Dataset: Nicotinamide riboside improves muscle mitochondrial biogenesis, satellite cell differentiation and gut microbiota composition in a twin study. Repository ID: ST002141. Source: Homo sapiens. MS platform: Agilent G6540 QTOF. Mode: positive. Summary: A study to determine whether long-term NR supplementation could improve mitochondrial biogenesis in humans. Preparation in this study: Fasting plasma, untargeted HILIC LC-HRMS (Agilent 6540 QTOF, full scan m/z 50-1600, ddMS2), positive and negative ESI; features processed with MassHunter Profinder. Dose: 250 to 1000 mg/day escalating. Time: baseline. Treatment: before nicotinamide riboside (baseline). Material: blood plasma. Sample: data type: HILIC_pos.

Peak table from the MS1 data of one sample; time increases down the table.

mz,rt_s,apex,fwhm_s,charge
659.512,66,9.3e2,6,1
372.275,66,6.2e2,10,-
64.015,66,4.8e2,6,-
242.222,66,4.7e2,10,-
414.301,66,1.0e3,5,-
398.374,66,7.7e2,15,-
370.251,66,5.3e2,4,-
695.505,66,4.5e2,4,-
350.326,67,2.6e3,18,-
139.123,67,1.3e3,17,-
697.525,67,1.3e3,6,1
679.509,67,6.4e2,18,1
587.278,67,5.1e2,10,-
257.224,67,4.3e2,9,-
331.230,67,4.2e2,7,-
396.354,67,4.2e2,9,-
164.103,68,8.9e2,3,-
181.133,68,8.2e2,7,-
199.131,68,7.4e2,8,-
325.201,68,5.0e2,12,-
155.117,68,4.8e2,14,-
290.285,68,4.7e2,15,-
314.235,68,6.2e2,2,-
193.143,68,5.5e2,13,-
391.282,68,5.5e2,9,-
210.158,68,5.2e2,9,-
601.267,68,4.5e2,6,-
614.483,69,1.6e3,25,-
377.326,69,1.3e3,20,-
634.487,69,8.2e2,5,-
178.123,69,5.0e2,2,-
285.184,69,7.7e2,3,-
174.148,69,7.2e2,3,-
201.113,69,6.5e2,3,-
365.345,69,4.9e2,13,-
133.077,69,4.1e2,14,-
629.501,69,4.0e2,8,-
584.263,70,1.5e3,12,-
395.357,70,1.4e3,38,-
297.253,70,1.0e3,4,-
557.442,70,7.6e2,9,-
633.497,70,6.5e2,6,-
150.128,70,6.2e2,7,-
342.264,70,6.2e2,10,-
347.312,70,4.7e2,10,-
608.464,71,7.9e2,5,-
74.096,71,7.6e2,4,-
109.076,71,6.2e2,5,-
100.074,71,5.9e2,4,-
90.935,71,4.9e2,9,-
156.112,71,4.5e2,8,-
208.168,71,4.3e2,7,-
484.381,71,4.1e2,6,-
619.481,71,2.6e3,5,-
226.159,71,1.6e3,37,-
538.387,71,1.2e3,4,-
590.322,71,1.1e3,4,-
409.368,71,6.8e2,8,-
378.323,71,6.8e2,5,-
328.211,71,5.8e2,5,-
157.170,71,5.1e2,9,-
649.248,71,4.3e2,7,-
573.372,71,4.1e2,4,-
100.112,71,3.9e2,3,-
356.243,72,2.4e3,3,1
346.259,72,1.9e3,5,-
620.495,72,1.9e3,4,-
606.450,72,1.8e3,4,1
676.285,72,1.6e3,4,1
114.055,72,9.5e2,13,-
251.153,72,6.3e2,9,-
532.439,72,6.2e2,14,-
122.053,72,5.2e2,4,-
708.492,72,4.9e2,9,-
785.650,72,4.3e2,7,-
312.215,72,4.3e2,6,-
364.142,72,3.8e2,4,-
1091.700,73,1.4e3,3,-
566.321,73,1.1e3,2,-
226.179,73,9.6e2,7,-
617.464,73,9.1e2,5,-
582.296,73,8.7e2,3,-
536.369,73,8.7e2,4,-
402.286,73,8.5e2,2,-
143.118,73,6.4e2,9,-
168.122,73,6.4e2,19,-
623.290,73,5.4e2,4,-
381.340,73,5.3e2,10,-
766.579,73,4.5e2,9,-
361.138,73,4.4e2,11,-
602.347,73,4.3e2,2,-
184.168,73,4.1e2,5,-
562.325,73,1.5e3,5,1
619.275,73,1.3e3,4,-
299.139,73,1.3e3,4,-
613.255,73,1.0e3,4,1
122.081,73,7.5e2,9,-
316.319,73,7.0e2,2,-
227.175,74,1.7e3,13,-
580.433,74,1.2e3,4,-
